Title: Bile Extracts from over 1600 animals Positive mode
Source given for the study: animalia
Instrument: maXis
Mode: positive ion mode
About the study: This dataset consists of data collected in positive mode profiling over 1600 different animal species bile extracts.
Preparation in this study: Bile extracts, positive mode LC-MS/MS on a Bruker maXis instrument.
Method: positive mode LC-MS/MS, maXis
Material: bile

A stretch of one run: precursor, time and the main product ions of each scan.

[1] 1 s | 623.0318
m/z (Th)	relative abundance
623.0330	100
540.0059	98
477.9884	45
558.0161	38
393.9697	27
475.9948	25
455.9861	25
413.9747	16
541.0045	16
415.9709	13

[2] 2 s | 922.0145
m/z (Th)	relative abundance
922.0187	100
301.1453	7
677.9467	5
302.1352	4
789.9672	4

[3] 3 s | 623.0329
m/z (Th)	relative abundance
540.0054	100
623.0314	97
477.9879	47
558.0179	36
455.9901	22
475.9948	22
393.9716	21
415.9702	15
413.9792	14
331.9545	13

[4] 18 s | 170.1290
m/z (Th)	relative abundance
98.0605	100
141.1055	22
170.1317	18
97.0758	11
143.0794	11
99.0577	8
142.1040	5
109.0730	4
112.0734	4
142.0924	4

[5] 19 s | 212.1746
m/z (Th)	relative abundance
140.1071	100
141.1089	11
183.1454	10
142.0853	7
155.1212	5
156.1006	5
185.1250	5
155.0842	4
139.0845	3
126.0939	3

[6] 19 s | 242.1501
m/z (Th)	relative abundance
170.0812	100
169.0984	19
215.1026	12
242.1465	11
140.0702	10
112.0385	10
128.0675	9
213.1165	9
157.1091	7
185.0930	7

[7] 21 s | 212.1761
m/z (Th)	relative abundance
140.1073	100
183.1479	25
141.1122	12
142.0888	8
98.0646	8
185.1227	6
139.1338	5
182.1307	5
184.1539	4
144.9568	4

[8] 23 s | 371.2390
m/z (Th)	relative abundance
186.1235	100
157.0982	44
187.1260	16
157.0569	4
158.1018	4
180.0680	3
112.0610	3
154.0926	3
186.0700	3
125.0715	3

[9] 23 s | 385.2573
m/z (Th)	relative abundance
200.1381	100
186.1243	51
171.1120	38
157.0965	16
201.1433	10
187.1285	7
154.0890	7
143.0652	5
198.1540	5
126.0968	5

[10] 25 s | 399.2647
m/z (Th)	relative abundance
200.1374	100
171.1145	57
201.1423	14
198.1567	13
99.0785	7
200.0895	7
157.0976	6
155.1209	5
172.1134	5
214.9947	4

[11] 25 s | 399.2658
m/z (Th)	relative abundance
200.1394	100
171.1117	77
201.1444	23
99.0817	8
198.1528	8
198.1734	7
399.2708	6
111.0936	5
126.0940	5
172.1159	5

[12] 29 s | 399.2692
m/z (Th)	relative abundance
200.1396	100
171.1138	49
201.1447	12
198.1597	12
157.1013	6
99.0811	4
126.0915	3
172.1153	3
399.2735	3
155.1163	3

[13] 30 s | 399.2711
m/z (Th)	relative abundance
200.1393	100
171.1136	73
201.1415	13
172.1197	5
271.0737	4
126.0849	4
157.0995	4
399.2708	3
198.1606	3
154.1000	3

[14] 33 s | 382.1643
m/z (Th)	relative abundance
220.0499	100
202.0378	85
184.0269	49
283.0971	12
225.0542	9
192.0573	9
221.0555	8
174.0443	7
184.1436	6
222.0489	5

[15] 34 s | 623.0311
m/z (Th)	relative abundance
540.0063	100
623.0309	78
477.9908	33
558.0168	32
393.9695	28
475.9962	26
455.9868	20
413.9772	17
415.9724	14
541.0054	14

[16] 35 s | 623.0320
m/z (Th)	relative abundance
540.0063	100
623.0319	89
477.9884	50
558.0156	34
475.9933	27
393.9689	25
455.9888	22
331.9520	16
413.9770	16
415.9738	14

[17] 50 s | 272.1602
m/z (Th)	relative abundance
243.1302	100
111.0443	60
185.0921	51
213.1217	35
157.0857	34
156.0686	24
227.1353	21
197.0967	20
229.1169	20
186.0940	15

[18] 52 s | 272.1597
m/z (Th)	relative abundance
243.1323	100
111.0457	64
185.0922	55
229.1163	30
213.1224	27
156.0642	27
215.1012	24
157.0846	21
197.0930	20
114.0578	18

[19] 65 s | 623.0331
m/z (Th)	relative abundance
540.0068	100
623.0327	83
477.9875	38
558.0153	30
393.9716	26
475.9875	19
455.9883	17
415.9739	14
413.9765	11
331.9515	11

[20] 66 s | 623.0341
m/z (Th)	relative abundance
540.0061	100
623.0316	96
477.9887	49
558.0181	30
475.9945	26
393.9705	26
455.9849	18
331.9545	17
413.9756	16
415.9707	15

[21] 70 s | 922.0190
m/z (Th)	relative abundance
922.0117	100
431.8625	4
789.9554	4

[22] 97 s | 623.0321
m/z (Th)	relative abundance
540.0056	100
623.0319	95
477.9899	43
558.0156	36
475.9944	25
393.9710	25
455.9864	20
415.9720	16
413.9766	14
541.0069	13

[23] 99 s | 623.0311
m/z (Th)	relative abundance
540.0056	100
623.0318	91
477.9877	43
558.0199	39
475.9935	24
393.9699	24
455.9877	22
413.9749	17
415.9699	13
331.9518	13

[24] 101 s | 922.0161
m/z (Th)	relative abundance
922.0165	100
566.9509	4
227.0960	4
355.1668	4

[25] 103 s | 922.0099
m/z (Th)	relative abundance
922.0089	100
619.6310	4
677.9914	3
299.1209	3

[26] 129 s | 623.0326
m/z (Th)	relative abundance
540.0056	100
623.0323	83
477.9893	40
558.0176	37
475.9948	24
393.9700	23
455.9870	22
413.9770	17
331.9534	16
541.0083	14

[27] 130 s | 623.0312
m/z (Th)	relative abundance
540.0076	100
623.0327	80
477.9905	30
558.0150	24
475.9933	23
393.9696	19
455.9877	17
415.9719	16
413.9782	14
541.0084	14

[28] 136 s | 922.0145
m/z (Th)	relative abundance
922.0153	100
678.0061	4
150.9935	4

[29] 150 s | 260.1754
m/z (Th)	relative abundance
147.0800	100
187.1221	90
146.0944	90
144.0796	74
117.0721	27
217.1352	27
148.0828	21
115.0544	17
176.1082	17
158.1019	17

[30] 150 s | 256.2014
m/z (Th)	relative abundance
213.1566	100
169.1351	86
128.1066	38
99.0826	36
256.2031	22
98.0616	19
126.0963	16
105.0687	12
170.1146	10
142.0729	10

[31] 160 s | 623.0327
m/z (Th)	relative abundance
623.0310	100
540.0060	96
477.9905	45
558.0156	40
455.9889	24
393.9668	22
475.9966	21
415.9741	20
541.0126	14
331.9464	14

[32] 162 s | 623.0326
m/z (Th)	relative abundance
540.0059	100
623.0314	91
477.9901	42
558.0168	36
393.9693	23
475.9944	22
455.9883	20
415.9711	15
331.9549	14
413.9747	13

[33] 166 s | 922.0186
m/z (Th)	relative abundance
922.0122	100
241.0503	10
280.0591	7
263.0308	6
96.0514	6
790.0059	6
411.1562	6
238.0518	6

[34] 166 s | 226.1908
m/z (Th)	relative abundance
181.0754	100
199.0878	84
127.1131	82
139.1219	80
110.0951	34
99.0854	29
128.1127	27
199.0565	25
154.0679	17
182.0788	16

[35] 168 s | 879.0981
m/z (Th)	relative abundance
241.0496	100
622.0296	21
242.0531	10
258.0748	10
623.0372	3
259.0775	2

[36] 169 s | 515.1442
m/z (Th)	relative abundance
241.0473	100
258.1790	18
229.1513	16
242.0555	14
229.1099	9
230.1632	7
204.9873	6
258.0677	5
240.9743	5
187.0468	5

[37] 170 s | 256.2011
m/z (Th)	relative abundance
241.0493	100
187.0388	35
229.1551	18
185.0612	17
128.1066	14
169.1330	13
213.1594	11
213.0524	11
171.1101	11
157.0646	10

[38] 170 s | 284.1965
m/z (Th)	relative abundance
241.0484	100
187.0421	33
197.1292	32
168.1069	16
213.0549	14
185.1240	13
185.0602	9
182.1194	9
242.0523	9
168.0826	7

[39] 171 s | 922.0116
m/z (Th)	relative abundance
922.0164	100
283.0204	4
526.0607	4
622.0336	4
268.1639	4
241.0435	4
385.1329	4

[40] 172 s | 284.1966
m/z (Th)	relative abundance
241.0485	100
187.0382	18
197.1325	14
185.1153	13
168.1057	7
213.0584	7
242.0525	6
185.0586	6
182.1153	5
124.0739	4

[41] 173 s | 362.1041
m/z (Th)	relative abundance
241.0476	100
105.0375	40
242.0529	17
122.0620	10
187.0368	7
185.0582	5
298.1136	5
256.0558	5
107.0344	3
243.0557	3

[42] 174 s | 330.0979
m/z (Th)	relative abundance
241.0490	100
187.0403	16
242.0574	12
200.1295	8
157.0646	7
253.0571	6
185.0646	6
213.0562	4
328.1992	3
188.0353	3

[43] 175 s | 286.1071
m/z (Th)	relative abundance
241.0494	100
187.0385	22
185.1169	18
168.1022	16
242.0504	16
197.1284	15
111.0427	9
182.1166	8
156.1038	6
213.0559	5

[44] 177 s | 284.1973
m/z (Th)	relative abundance
241.0492	100
197.1259	21
168.0985	12
111.0469	11
241.0124	9
187.0387	9
185.1194	8
124.0768	8
242.0551	7
213.0640	7

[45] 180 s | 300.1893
m/z (Th)	relative abundance
213.1227	100
271.1678	94
185.1168	58
111.0406	40
241.0498	30
155.0732	19
241.1541	19
184.0889	18
214.1296	15
243.1323	14

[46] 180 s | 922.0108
m/z (Th)	relative abundance
922.0154	100
271.0697	7
565.9733	6
553.0800	6
300.0708	5
302.9520	5
677.9828	5
180.0939	4
302.1252	4
620.8924	4

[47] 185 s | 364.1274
m/z (Th)	relative abundance
265.0473	100
241.0520	26
266.0540	22
321.0923	19
294.0850	12
264.1707	11
306.0746	9
225.1012	9
183.1307	8
267.0810	8

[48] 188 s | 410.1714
m/z (Th)	relative abundance
268.0601	100
282.0751	57
241.0474	42
294.0726	34
266.0444	32
367.1298	30
335.1044	30
155.1202	26
337.1183	22
410.1712	20

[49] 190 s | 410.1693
m/z (Th)	relative abundance
268.0602	100
241.0513	56
266.0438	50
294.0746	49
282.0768	45
335.1026	36
367.1280	35
337.1183	29
155.1184	21
283.0750	20

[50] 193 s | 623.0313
m/z (Th)	relative abundance
540.0071	100
623.0338	96
477.9874	40
558.0145	33
393.9698	26
475.9947	25
455.9882	19
415.9737	18
413.9762	13
331.9539	12

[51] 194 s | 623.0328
m/z (Th)	relative abundance
623.0303	100
540.0054	89
477.9915	44
558.0166	32
475.9910	24
393.9716	21
455.9861	20
415.9734	15
413.9756	14
541.0071	10

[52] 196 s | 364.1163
m/z (Th)	relative abundance
241.0497	100
107.0474	23
242.0526	20
213.0529	6
187.0365	5
242.1082	5
290.1504	4
185.0583	3
255.1069	3
217.0970	3

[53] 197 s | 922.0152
m/z (Th)	relative abundance
922.0120	100
253.0571	5
667.2413	5
537.1802	5
790.0087	4
363.9935	4
481.1622	4
530.9536	4

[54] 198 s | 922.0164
m/z (Th)	relative abundance
922.0104	100
462.2347	4
790.0060	4
545.2560	4
258.2105	4

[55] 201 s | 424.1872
m/z (Th)	relative abundance
268.0599	100
282.0732	37
381.1427	34
241.0487	25
269.0633	16
294.0764	16
335.1006	12
349.1199	9
266.0450	9
242.0539	9

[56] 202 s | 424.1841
m/z (Th)	relative abundance
268.0585	100
282.0740	31
381.1405	28
294.0743	27
241.0467	26
269.0631	21
335.1002	19
266.0471	17
337.1150	14
184.1438	9

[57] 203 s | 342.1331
m/z (Th)	relative abundance
225.0527	100
241.0444	14
226.0504	13
169.0654	11
327.0700	11
101.0637	8
181.0444	8
225.0064	8
182.1315	7
301.1071	7

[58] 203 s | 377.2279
m/z (Th)	relative abundance
241.0491	100
377.2250	55
121.0647	21
242.0472	19
256.1100	13
213.0496	11
243.0462	9
294.0924	9
241.1005	8
202.1297	8

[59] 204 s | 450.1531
m/z (Th)	relative abundance
241.0505	100
179.0710	54
272.0907	12
242.0466	10
180.0782	10
209.1303	7
163.0433	5
296.0965	5
212.0890	5
194.0727	4

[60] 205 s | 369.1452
m/z (Th)	relative abundance
241.0471	100
231.0538	10
187.0414	10
129.1082	10
191.1178	9
367.2525	9
279.1203	8
195.0262	8
136.0714	8
225.0503	8

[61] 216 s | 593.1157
m/z (Th)	relative abundance
308.0518	100
241.0486	30
309.0536	27
141.1390	20
328.1565	17
265.1243	12
169.1225	10
266.1273	10
197.1228	8
195.1122	8

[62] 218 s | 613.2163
m/z (Th)	relative abundance
241.0489	100
328.1512	59
242.0545	19
329.1496	14
611.3195	12
218.1495	9
253.0455	8
225.0532	8
426.1358	8
340.0563	8

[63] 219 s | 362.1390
m/z (Th)	relative abundance
225.0542	100
121.0648	28
241.0543	10
197.0563	9
226.0574	8
225.0097	7
150.0924	7
301.1151	7
125.0999	7
169.0678	6

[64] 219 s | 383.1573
m/z (Th)	relative abundance
241.0501	100
187.0392	16
253.0589	11
145.0672	10
242.0560	9
143.1187	6
146.1199	6
227.0639	6
264.1638	6
311.1325	6

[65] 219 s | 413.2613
m/z (Th)	relative abundance
297.0762	100
296.0847	14
241.0471	13
298.0763	13
357.0918	9
267.0566	9
339.2113	8
411.2808	8
225.0578	8
268.0657	7

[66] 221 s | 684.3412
m/z (Th)	relative abundance
150.0923	100
348.2890	32
344.1954	21
202.1224	17
146.0589	16
335.1216	15
349.2942	14
684.3429	14
241.0511	13
209.1282	12

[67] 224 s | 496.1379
m/z (Th)	relative abundance
225.0544	100
241.0494	95
226.0589	15
256.0950	14
242.0519	13
272.0924	8
496.1367	6
187.0401	4
257.1004	3
273.0947	3

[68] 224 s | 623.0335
m/z (Th)	relative abundance
540.0064	100
623.0306	92
558.0201	32
477.9877	32
393.9718	20
475.9930	20
455.9886	19
413.9740	15
415.9776	13
331.9529	12

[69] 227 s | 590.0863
m/z (Th)	relative abundance
275.0383	100
380.0566	87
371.0488	54
381.0569	27
241.0445	27
229.0497	21
362.0420	21
362.1396	21
203.1176	19
116.0703	18

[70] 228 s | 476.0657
m/z (Th)	relative abundance
229.0491	100
357.0956	16
251.0313	14
230.0516	10
275.0366	8
358.0955	6
269.0418	4
185.0557	3

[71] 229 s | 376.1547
m/z (Th)	relative abundance
241.0506	100
267.1143	22
105.0743	22
139.1242	19
151.0785	17
241.1017	12
177.0925	12
242.0578	12
255.1126	11
319.1903	10

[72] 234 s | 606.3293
m/z (Th)	relative abundance
219.1122	100
220.1153	12
148.0396	11
606.3240	6
201.1025	6
247.1063	4
443.2679	4
370.2086	3
241.0464	3
303.2036	3

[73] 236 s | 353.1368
m/z (Th)	relative abundance
195.0283	100
177.0179	31
281.0801	26
249.0784	24
231.0632	20
196.0322	9
267.0872	7
178.0292	6
189.0246	5
135.0766	4

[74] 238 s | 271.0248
m/z (Th)	relative abundance
225.0547	100
199.0403	77
271.0268	71
171.0460	57
227.0341	46
226.0535	25
115.0525	20
241.1931	20
169.0636	17
243.0251	16

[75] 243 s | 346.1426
m/z (Th)	relative abundance
225.0544	100
105.0705	17
226.0576	17
171.0423	8
241.0950	7
197.0604	4
122.0974	3
255.1163	3
169.0638	3
107.0848	2

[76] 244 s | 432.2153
m/z (Th)	relative abundance
401.1212	100
311.1255	28
371.0817	18
105.0717	18
402.1302	17
389.2591	15
386.0908	14
430.3265	14
343.0652	13
325.0684	12

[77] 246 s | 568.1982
m/z (Th)	relative abundance
241.0490	100
328.1548	27
242.0533	18
568.1946	7
329.1525	4
134.0951	3
187.0388	3

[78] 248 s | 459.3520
m/z (Th)	relative abundance
431.3614	100
373.0870	33
432.3560	25
402.3337	14
402.3016	11
241.0520	11
273.2157	10
374.0866	10
255.2113	9
195.0280	7

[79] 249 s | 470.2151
m/z (Th)	relative abundance
353.1362	100
281.0803	93
249.0766	50
195.0289	40
231.0672	25
282.0827	21
354.1382	20
279.0612	15
335.1222	13
267.0854	12

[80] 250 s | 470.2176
m/z (Th)	relative abundance
353.1375	100
281.0798	95
195.0291	49
249.0757	33
354.1353	29
335.1269	24
282.0863	23
267.0879	21
231.0637	20
241.0451	19

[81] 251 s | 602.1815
m/z (Th)	relative abundance
241.0502	100
242.0536	21
362.1405	20
599.4183	15
105.0719	12
332.1960	11
342.1034	11
122.0966	8
363.1319	7
401.1262	7

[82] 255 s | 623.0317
m/z (Th)	relative abundance
540.0064	100
623.0338	96
477.9891	42
558.0184	34
393.9699	26
475.9953	25
455.9851	24
413.9787	17
415.9732	16
541.0071	11

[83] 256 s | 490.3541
m/z (Th)	relative abundance
273.2215	100
255.2113	83
443.3145	52
195.1024	34
472.3439	28
274.2227	24
444.3205	20
241.0429	13
256.2186	10
473.3485	9

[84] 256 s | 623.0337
m/z (Th)	relative abundance
540.0060	100
623.0303	97
477.9886	43
558.0159	32
475.9929	22
321.1078	19
393.9668	19
322.1100	19
455.9857	18
415.9734	15

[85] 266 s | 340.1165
m/z (Th)	relative abundance
241.0492	100
100.0761	36
187.0394	17
242.0533	17
112.0769	14
213.0543	5
185.0622	4
340.1154	3

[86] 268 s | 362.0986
m/z (Th)	relative abundance
362.0956	100
241.0948	29
226.0773	20
283.1063	18
241.0479	12
159.1200	12
157.1014	10
360.1613	10
95.0881	9
211.1508	9

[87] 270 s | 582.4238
m/z (Th)	relative abundance
510.3570	100
582.4205	61
553.4034	35
511.3639	33
494.3604	27
580.4080	26
523.3907	25
482.3568	23
241.0479	21
551.3925	16

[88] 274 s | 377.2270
m/z (Th)	relative abundance
377.2280	100
186.1485	24
184.1325	16
156.1758	14
154.1582	8
223.1315	7
318.2372	4
182.1938	4
134.0986	3
335.1871	3

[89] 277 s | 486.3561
m/z (Th)	relative abundance
486.3560	100
273.2200	52
255.2087	38
177.0908	12
413.3030	12
357.2803	10
425.2965	9
401.1138	7
274.2230	6
443.3094	6

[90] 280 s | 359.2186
m/z (Th)	relative abundance
359.2155	100
105.0698	21
147.1197	20
171.1228	16
133.1021	14
121.1051	13
109.1061	11
159.1264	10
206.0979	10
95.0880	10

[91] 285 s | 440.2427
m/z (Th)	relative abundance
281.0800	100
195.0290	71
353.1354	71
249.0754	64
231.0664	27
267.0879	25
282.0873	18
354.1380	16
335.1266	14
177.0171	13

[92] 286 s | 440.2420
m/z (Th)	relative abundance
281.0804	100
353.1373	67
195.0284	63
249.0756	41
231.0651	27
282.0840	21
267.0875	19
354.1402	18
177.0195	18
335.1214	13

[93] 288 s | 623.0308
m/z (Th)	relative abundance
540.0047	100
623.0322	99
558.0180	42
477.9902	41
393.9721	24
475.9913	24
415.9717	16
455.9861	16
413.9800	16
134.0961	15

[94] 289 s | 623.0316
m/z (Th)	relative abundance
623.0319	100
540.0049	98
558.0153	40
477.9900	39
475.9938	24
393.9693	22
331.9544	16
415.9734	14
541.0039	14
524.4067	14

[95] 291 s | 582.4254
m/z (Th)	relative abundance
582.4246	100
553.3978	68
554.4127	35
509.3715	33
564.4089	33
510.3699	15
565.4169	15
447.3222	12
452.3482	11
525.4023	11

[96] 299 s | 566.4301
m/z (Th)	relative abundance
494.3614	100
566.4295	54
495.3659	34
537.4023	23
493.3775	16
466.3651	12
507.3931	10
538.4073	8
496.3636	6
508.3823	5

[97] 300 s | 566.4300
m/z (Th)	relative abundance
494.3610	100
566.4283	47
495.3641	36
537.4034	24
493.3777	20
466.3649	13
507.3936	9
538.4052	8
539.3832	8
496.3694	8

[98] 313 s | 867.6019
m/z (Th)	relative abundance
481.2963	100
401.3390	84
383.3280	37
482.2997	29
402.3420	23
463.2861	22
384.3325	12
365.3159	11
483.3001	10
464.2915	6

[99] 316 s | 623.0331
m/z (Th)	relative abundance
540.0060	100
623.0321	93
477.9883	37
558.0160	34
393.9683	23
475.9942	22
455.9857	17
413.9767	15
541.0100	12
415.9694	11

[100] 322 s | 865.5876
m/z (Th)	relative abundance
481.2975	100
401.3394	79
383.3296	37
482.2977	29
463.2860	22
402.3435	21
365.3171	13
384.3310	10
483.3015	8
464.2886	8

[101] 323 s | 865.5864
m/z (Th)	relative abundance
481.2963	100
401.3393	78
482.2987	31
383.3289	26
463.2855	22
402.3447	21
365.3172	11
384.3328	8
437.1979	7
483.2884	7

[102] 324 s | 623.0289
m/z (Th)	relative abundance
540.0056	100
623.0295	95
477.9862	43
558.0160	29
393.9692	24
475.9874	21
455.9910	20
415.9699	16
541.0081	11
331.9529	11

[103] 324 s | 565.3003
m/z (Th)	relative abundance
134.0987	100
478.3668	38
218.1145	31
563.3777	31
562.2912	26
535.3786	23
479.3753	23
285.1582	21
148.1117	20
507.3852	19

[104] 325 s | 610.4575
m/z (Th)	relative abundance
610.4562	100
564.4159	89
565.4201	32
581.4307	21
493.3728	19
179.1438	15
582.4513	13
535.3891	11
536.4155	10
507.3627	10

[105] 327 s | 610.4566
m/z (Th)	relative abundance
610.4564	100
564.4150	99
565.4198	35
581.4267	24
493.3827	23
507.3594	17
582.4485	16
536.4196	13
179.1400	12
231.1886	11

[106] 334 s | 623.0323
m/z (Th)	relative abundance
540.0071	100
623.0322	86
477.9867	40
558.0200	31
393.9701	25
475.9942	23
455.9878	17
331.9475	14
541.0162	14
415.9691	13

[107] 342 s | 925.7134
m/z (Th)	relative abundance
473.3221	100
453.3342	69
383.3291	38
415.3182	34
474.3276	29
454.3379	25
407.3293	20
435.3228	14
384.3327	14
201.1646	13

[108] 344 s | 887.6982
m/z (Th)	relative abundance
415.3181	100
416.3223	30
383.3287	21
417.3302	7
384.3300	7
201.1651	4
243.2121	4
365.3092	4
403.2443	4
401.3336	4

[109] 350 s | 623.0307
m/z (Th)	relative abundance
540.0042	100
623.0295	89
477.9882	40
558.0161	30
455.9879	23
393.9695	22
475.9889	17
415.9700	14
142.9374	13
413.9744	11

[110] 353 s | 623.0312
m/z (Th)	relative abundance
623.0298	100
540.0039	88
477.9884	43
558.0144	31
475.9934	23
393.9727	21
413.9748	16
455.9789	16
142.9385	16
415.9688	12

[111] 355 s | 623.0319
m/z (Th)	relative abundance
540.0059	100
623.0317	96
477.9906	41
558.0168	36
455.9860	21
475.9905	20
393.9709	19
413.9744	16
415.9667	14
541.0084	13

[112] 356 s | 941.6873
m/z (Th)	relative abundance
435.3278	100
471.3458	48
201.1642	44
453.3324	44
207.1762	41
189.1657	40
407.3250	32
187.1481	31
247.1740	31
455.3138	31

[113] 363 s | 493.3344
m/z (Th)	relative abundance
493.3377	100
109.1037	17
189.1606	16
163.1469	13
201.1655	13
147.1149	12
149.0932	11
203.1821	11
121.1006	11
137.1336	10

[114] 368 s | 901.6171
m/z (Th)	relative abundance
469.2932	100
455.3118	74
433.3272	38
470.2899	36
456.3112	22
431.2776	16
467.2718	15
273.2224	13
472.3414	12
471.3051	11

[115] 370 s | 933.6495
m/z (Th)	relative abundance
433.3283	100
273.2198	30
434.3317	30
255.2109	6
415.3202	6
274.2238	5
435.3379	5
456.3134	4
455.3135	3
457.3161	3

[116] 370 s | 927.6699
m/z (Th)	relative abundance
455.3107	100
495.3419	40
456.3142	31
496.3458	14
457.3197	5
493.3246	5
497.3498	4
433.3283	3
513.3542	2

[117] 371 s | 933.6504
m/z (Th)	relative abundance
433.3286	100
273.2198	30
434.3330	29
255.2095	7
274.2237	7
415.3181	6
455.3112	5
456.3118	5
435.3350	4
457.3192	3

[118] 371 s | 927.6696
m/z (Th)	relative abundance
455.3107	100
456.3145	29
495.3423	26
496.3452	9
457.3184	5
493.3254	5
433.3306	4
497.3499	3
494.3286	2
430.3287	2
